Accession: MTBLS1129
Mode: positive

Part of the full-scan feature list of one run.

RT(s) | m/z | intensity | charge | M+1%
249 | 606.041 | 5.2e4 | - | -
249 | 613.357 | 5.0e4 | - | -
249 | 915.801 | 4.6e4 | - | -
249 | 613.062 | 4.6e4 | - | -
249 | 728.041 | 4.5e4 | - | -
249 | 625.364 | 3.8e4 | - | -
249 | 627.867 | 3.8e4 | - | -
249 | 531.613 | 3.7e4 | - | -
249 | 243.149 | 3.6e4 | - | -
249 | 530.915 | 3.6e4 | - | -
249 | 618.358 | 3.3e4 | - | -
249 | 726.855 | 3.2e4 | - | -
249 | 903.058 | 3.1e4 | 2 | 173
249 | 621.357 | 2.9e4 | 2 | 113
249 | 914.064 | 2.6e4 | 2 | 175
250 | 745.846 | 5.8e4 | - | -
250 | 620.069 | 5.6e4 | 2 | 60
250 | 914.317 | 5.2e4 | 2 | 72
250 | 925.568 | 5.0e4 | - | -
250 | 543.483 | 4.5e4 | - | -
250 | 621.210 | 4.5e4 | 2 | 105
250 | 625.208 | 4.4e4 | 3 | 92
250 | 734.860 | 4.3e4 | - | -
250 | 744.268 | 4.2e4 | - | -
250 | 937.566 | 4.0e4 | - | -
250 | 537.194 | 4.0e4 | - | -
250 | 926.560 | 3.9e4 | - | -
250 | 745.654 | 3.9e4 | - | -
250 | 743.667 | 3.7e4 | - | -
250 | 538.334 | 3.5e4 | - | -
250 | 623.387 | 3.4e4 | - | -
250 | 534.762 | 3.3e4 | - | -
250 | 531.755 | 3.2e4 | - | -
250 | 740.455 | 3.1e4 | - | -
250 | 746.254 | 3.0e4 | - | -
250 | 545.045 | 2.9e4 | - | -
250 | 133.086 | 2.7e4 | - | -
250 | 627.571 | 5.9e4 | - | -
250 | 630.075 | 5.8e4 | 3 | 152
250 | 615.890 | 5.4e4 | - | -
250 | 627.223 | 5.4e4 | 2 | 96
250 | 635.388 | 5.3e4 | 3 | 101
250 | 936.326 | 5.1e4 | 1 | 49
250 | 544.342 | 4.9e4 | - | -
250 | 925.321 | 4.4e4 | 2 | 79
250 | 754.061 | 4.3e4 | - | -
250 | 936.581 | 4.1e4 | - | -
250 | 636.372 | 4.0e4 | - | -
250 | 537.337 | 3.7e4 | - | -
250 | 632.552 | 3.6e4 | - | -
250 | 543.770 | 3.4e4 | - | -
250 | 541.615 | 3.3e4 | - | -
250 | 538.323 | 3.2e4 | - | -
250 | 633.871 | 3.0e4 | 2 | 96
250 | 642.374 | 3.0e4 | - | -
250 | 541.919 | 2.6e4 | - | -
250 | 746.437 | 2.4e4 | - | -
250 | 761.680 | 6.0e4 | - | -
250 | 753.463 | 5.8e4 | 1 | 56
250 | 549.776 | 5.4e4 | - | -
250 | 629.222 | 5.4e4 | - | -
250 | 550.477 | 5.2e4 | - | -
250 | 637.400 | 4.7e4 | - | -
250 | 549.923 | 4.5e4 | - | -
250 | 762.870 | 4.3e4 | - | -
250 | 635.553 | 4.3e4 | - | -
250 | 754.662 | 4.2e4 | - | -
250 | 947.591 | 4.1e4 | - | -
250 | 948.826 | 4.0e4 | - | -
250 | 628.381 | 4.0e4 | - | -
250 | 550.336 | 3.8e4 | - | -
250 | 550.057 | 3.8e4 | - | -
250 | 761.878 | 3.6e4 | - | -
250 | 948.571 | 3.6e4 | - | -
250 | 937.815 | 3.4e4 | - | -
250 | 947.830 | 3.0e4 | - | -
250 | 546.772 | 2.7e4 | - | -
250 | 547.624 | 2.7e4 | - | -
250 | 758.461 | 2.0e4 | - | -
251 | 556.776 | 6.0e4 | - | -
251 | 642.232 | 6.0e4 | 1 | 58
251 | 632.718 | 5.5e4 | - | -
251 | 556.064 | 5.5e4 | - | -
251 | 556.629 | 5.2e4 | - | -
251 | 771.273 | 5.1e4 | - | -
251 | 644.738 | 5.0e4 | - | -
251 | 780.078 | 4.9e4 | - | -
251 | 640.221 | 4.9e4 | - | -
251 | 770.279 | 4.9e4 | - | -
251 | 762.273 | 4.2e4 | - | -
251 | 642.079 | 4.1e4 | - | -
251 | 551.188 | 3.9e4 | - | -
251 | 958.590 | 3.8e4 | 1 | 71
251 | 639.872 | 3.7e4 | 2 | 82
251 | 557.058 | 3.7e4 | - | -
251 | 763.460 | 3.7e4 | - | -
251 | 771.074 | 3.7e4 | - | -
251 | 958.343 | 3.6e4 | 2 | 73
251 | 555.929 | 3.6e4 | - | -
251 | 653.586 | 3.6e4 | - | -
